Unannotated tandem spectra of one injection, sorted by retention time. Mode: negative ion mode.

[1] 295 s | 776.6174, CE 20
# big peaks
110.987, 776.614
# small peaks
241.984, 282.239, 596.625

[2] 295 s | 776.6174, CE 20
# big peaks
110.987, 776.614
# small peaks
317.810

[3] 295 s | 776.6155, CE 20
# big peaks
110.986, 776.617
# small peaks
109.048, 133.168, 346.065, 563.714, 654.399, 731.523

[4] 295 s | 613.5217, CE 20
# big peaks
493.459, 494.463
# mid-size peaks
449.456, 495.467
# small peaks
205.167

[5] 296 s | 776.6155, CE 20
# big peaks
110.984, 776.618
# small peaks
111.993, 113.841, 162.838, 244.093, 255.225, 392.257, 410.275, 448.223, 674.482, 750.862

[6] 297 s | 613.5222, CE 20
# big peaks
493.463, 494.463
# mid-size peaks
192.904
# small peaks
253.249, 494.593

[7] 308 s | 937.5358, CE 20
# big peaks
508.182, 526.187, 540.181, 541.214, 542.208, 612.229, 891.522, 892.527, 893.523
# mid-size peaks
536.185, 540.209, 541.656, 542.449, 542.495, 543.215, 613.239, 614.241, 894.571

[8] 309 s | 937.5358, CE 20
# big peaks
526.187, 541.210, 937.539
# mid-size peaks
527.187, 542.211, 612.217, 613.228, 891.520, 892.532
# small peaks
264.902, 483.201, 509.193, 528.182, 536.225, 537.194, 539.219, 540.208, 614.256

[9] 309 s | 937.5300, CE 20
# big peaks
541.210, 937.530
# mid-size peaks
526.190, 527.192, 540.203, 542.213, 613.230, 891.525, 892.524
# small peaks
482.203, 528.189, 539.199, 541.404, 543.216, 612.222, 614.229, 893.532, 931.961

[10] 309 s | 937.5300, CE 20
# big peaks
541.210, 937.531
# mid-size peaks
526.183, 542.215, 543.210, 613.232, 891.523, 892.518
# small peaks
483.204, 527.181, 528.188, 537.208, 539.210, 540.202, 580.199, 612.221, 614.232, 893.532

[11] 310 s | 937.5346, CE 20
# big peaks
541.208, 937.532
# mid-size peaks
526.181, 527.195, 540.202, 542.207, 543.205, 613.232, 891.531, 892.531, 893.536
# small peaks
483.207, 528.193, 539.196, 542.510, 612.226, 613.365, 614.230

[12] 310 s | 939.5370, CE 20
# big peaks
541.207, 542.212, 937.533, 939.536
# mid-size peaks
526.184, 527.190, 528.192, 540.199, 543.211, 613.230, 614.241, 892.527, 893.528
# small peaks
539.187, 544.207, 612.214, 891.543, 894.542

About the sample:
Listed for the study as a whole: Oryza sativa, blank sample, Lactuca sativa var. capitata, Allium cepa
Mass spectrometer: Waters Xevo G2 Q-Tof
Run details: organism: Allium cepa; tissue: leaf, stem; cultivar: Aichiwase white; growth med: soil (promix and vermiculite)
Project: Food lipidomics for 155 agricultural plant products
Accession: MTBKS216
